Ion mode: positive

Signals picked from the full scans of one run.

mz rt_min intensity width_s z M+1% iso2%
189.928 12.47 8.1e0 7 - - -
146.960 12.48 9.1e0 8 - - -
528.401 12.48 9.1e0 10 - - -
171.150 12.48 8.1e0 9 - - -
137.964 12.50 2.7e1 37 - - -
142.995 12.50 2.4e1 10 - - -
185.927 12.50 1.7e1 5 - - -
156.995 12.50 1.5e1 12 - - -
153.958 12.52 1.1e1 8 - - -
183.922 12.52 9.1e0 12 - - -
135.971 12.53 2.0e1 23 - - -
124.964 12.53 1.6e1 12 - - -
161.969 12.53 9.1e0 18 - - -
153.127 12.55 1.3e1 15 - - -
484.390 12.55 1.1e1 12 - - -
313.894 12.55 1.0e1 9 - - -
113.016 12.57 1.3e1 6 - - -
100.446 12.57 1.3e1 10 - - -
100.927 12.57 5.6e0 9 - - -
241.886 12.58 2.7e1 11 - - -
297.081 12.58 2.0e1 28 - - -
205.083 12.60 3.0e1 10 - - -
184.921 12.60 1.5e1 8 - - -
372.100 12.60 1.1e1 8 - - -
183.969 12.60 6.1e0 10 - - -
149.932 12.62 2.4e1 48 - - -
245.881 12.62 2.3e1 13 - - -
291.888 12.62 2.0e1 13 - - -
481.012 12.62 1.5e1 8 - - -
108.516 12.62 1.4e1 14 - - -
383.076 12.62 1.4e1 6 - - -
293.887 12.62 1.3e1 7 - - -
112.962 12.62 1.0e1 5 - - -
179.068 12.62 9.1e0 12 - - -
205.087 12.64 2.8e1 7 - - -
142.990 12.64 2.4e1 19 - - -
140.951 12.64 1.9e1 8 - - -
109.970 12.64 1.4e1 5 - - -
221.981 12.64 7.4e0 11 - - -
276.049 12.65 2.7e1 8 - - -
281.051 12.65 1.7e1 10 - - -
283.853 12.65 9.1e0 8 - - -
176.950 12.65 6.1e0 9 - - -
512.403 12.67 9.1e0 10 - - -
110.972 12.69 8.1e0 12 - - -
108.963 12.70 1.0e1 5 - - -
241.880 12.72 2.6e1 8 - - -
114.959 12.72 1.8e1 13 - - -
272.884 12.72 9.1e0 8 - - -
124.955 12.72 8.1e0 11 - - -
158.963 12.74 2.6e1 17 - - -
250.866 12.74 2.4e1 17 - - -
102.958 12.74 8.1e0 22 - - -
154.971 12.75 1.8e1 9 - - -
118.963 12.75 1.4e1 13 - - -
484.374 12.75 1.1e1 5 - - -
396.324 12.75 5.1e0 6 - - -
185.924 12.77 1.4e1 9 - - -
106.905 12.77 1.1e1 24 - - -
109.514 12.77 9.1e0 7 - - -
223.989 12.79 1.6e1 32 - - -
124.962 12.79 1.1e1 11 - - -
181.922 12.81 1.3e1 8 - - -
101.071 12.82 3.0e1 31 - - -
141.988 12.82 2.3e1 8 - - -
244.881 12.82 1.3e1 14 - - -
187.924 12.84 2.2e1 12 - - -
153.964 12.84 1.4e1 13 - - -
113.013 12.86 1.9e1 10 - - -
112.517 12.86 1.7e1 21 - - -
158.960 12.87 2.0e1 19 - - -
184.925 12.87 1.6e1 12 - - -
179.069 12.87 9.1e0 8 - - -
172.984 12.87 6.7e0 5 - - -
140.954 12.89 2.0e1 7 - - -
297.078 12.91 1.6e1 7 - - -
250.861 12.92 2.0e1 17 - - -
614.468 12.92 7.1e0 6 - - -
102.092 12.94 1.4e1 14 - - -
159.964 12.94 1.0e1 15 - - -
128.030 12.94 9.9e0 10 - - -
155.964 12.94 6.1e0 11 - - -
142.991 12.96 2.4e1 31 - - -
154.965 12.96 1.4e1 14 - - -
468.390 12.96 1.2e1 5 - - -
111.969 12.96 9.1e0 10 - - -
108.961 12.96 8.1e0 32 - - -
101.069 12.99 2.9e1 22 - - -
291.886 12.99 1.8e1 26 - - -
112.963 12.99 1.4e1 6 - - -
116.950 12.99 7.2e0 16 - - -
241.884 13.01 2.4e1 7 - - -
281.053 13.01 1.2e1 8 - - -
241.881 13.03 2.7e1 6 - - -
284.914 13.03 2.3e1 10 - - -
223.987 13.03 1.9e1 11 - - -
184.923 13.03 1.5e1 14 - - -
614.485 13.03 9.1e0 9 - - -
185.919 13.06 1.6e1 8 - - -
154.966 13.08 1.8e1 27 - - -
100.109 13.08 7.0e0 8 - - -
135.969 13.09 2.5e1 6 - - -
103.960 13.09 1.4e1 8 - - -
100.323 13.09 5.1e0 8 - - -
121.961 13.09 5.1e0 5 - - -
185.924 13.11 1.5e1 38 - - -
250.866 13.13 2.1e1 11 - - -
282.278 13.13 1.4e1 10 - - -
149.020 13.13 1.2e1 6 - - -
590.428 13.15 1.5e1 10 - - -
189.927 13.15 7.1e0 10 - - -
102.126 13.15 7.1e0 7 - - -
100.455 13.16 1.4e1 11 - - -
100.959 13.18 3.0e1 39 - - -
256.903 13.18 1.3e1 6 - - -
116.971 13.18 1.1e1 8 - - -
118.961 13.18 8.1e0 23 - - -
112.517 13.20 1.9e1 11 - - -
396.341 13.20 7.6e0 8 - - -
472.353 13.20 6.1e0 4 - - -
183.923 13.21 1.0e1 10 - - -
106.907 13.21 9.1e0 11 - - -
215.884 13.21 8.1e0 8 - - -
245.877 13.23 2.4e1 10 - - -
141.987 13.23 2.0e1 14 - - -
113.013 13.23 2.0e1 10 - - -
153.961 13.25 7.7e0 7 - - -
135.973 13.26 1.5e1 7 - - -
183.964 13.26 8.1e0 8 - - -
149.023 13.28 1.5e1 23 - - -
119.957 13.28 1.4e1 14 - - -
109.511 13.28 8.1e0 23 - - -
100.146 13.28 8.1e0 7 - - -
142.991 13.32 2.6e1 20 - - -
284.912 13.32 1.6e1 18 - - -
293.880 13.33 2.4e1 8 - - -
102.506 13.33 2.0e1 111 - - -
282.272 13.33 1.8e1 10 - - -
153.121 13.33 1.4e1 7 - - -
109.971 13.33 8.9e0 9 - - -
528.396 13.33 7.1e0 6 - - -
512.416 13.33 7.1e0 11 - - -
183.919 13.33 7.0e0 12 - - -
184.929 13.35 1.1e1 7 - - -
181.928 13.35 9.1e0 12 - - -
153.127 13.37 1.4e1 31 - - -
128.029 13.38 1.3e1 16 - - -
371.303 13.38 8.1e0 7 - - -
248.864 13.38 6.1e0 7 - - -
252.858 13.40 1.8e1 20 - - -
283.263 13.40 1.5e1 23 - - -
702.524 13.40 1.1e1 11 - - -
147.934 13.43 2.7e1 10 - - -
570.450 13.43 2.5e1 7 - - -
252.854 13.43 1.5e1 29 - - -
153.127 13.43 1.4e1 31 - - -
124.961 13.43 1.1e1 6 - - -
102.006 13.43 8.8e0 8 - - -
106.909 13.43 7.1e0 11 - - -
133.930 13.45 1.2e1 9 - - -
103.965 13.45 9.1e0 6 - - -
187.927 13.47 1.4e1 11 - - -
313.903 13.47 1.4e1 24 - - -
340.352 13.47 1.2e1 12 - - -
111.119 13.47 1.1e1 7 - - -
282.276 13.49 2.0e1 5 - - -
111.115 13.49 1.3e1 7 - - -
245.882 13.50 3.0e1 12 - - -
658.507 13.50 1.9e1 10 - - -
313.896 13.50 1.9e1 6 - - -
149.933 13.52 2.4e1 49 - - -
199.170 13.52 1.7e1 6 - - -
116.970 13.52 9.1e0 5 - - -
112.516 13.54 2.1e1 7 - - -
144.962 13.54 1.0e1 7 - - -
172.983 13.54 6.1e0 11 - - -
791.575 13.55 1.6e1 7 - - -
297.085 13.55 1.6e1 11 - - -
790.578 13.57 1.9e1 7 - - -
102.087 13.57 9.6e0 7 - - -
527.429 13.57 9.1e0 10 - - -
119.960 13.59 1.5e1 8 - - -
128.029 13.59 1.0e1 5 - - -
100.087 13.59 9.1e0 9 - - -
183.919 13.59 6.0e0 10 - - -
100.352 13.59 5.9e0 5 - - -
702.545 13.60 3.1e1 9 - - -
147.932 13.60 3.1e1 8 - - -
241.883 13.60 2.4e1 41 - - -
244.882 13.60 1.5e1 8 - - -
102.122 13.60 7.1e0 8 - - -
392.300 13.60 5.1e0 8 - - -
246.885 13.62 7.1e0 11 - - -
142.986 13.64 3.0e1 14 - - -
100.959 13.64 2.3e1 4 - - -
526.424 13.64 1.7e1 7 - - -
124.962 13.64 1.2e1 19 - - -
137.964 13.66 2.0e1 29 - - -
102.094 13.66 1.8e1 9 - - -
282.276 13.66 1.6e1 22 - - -
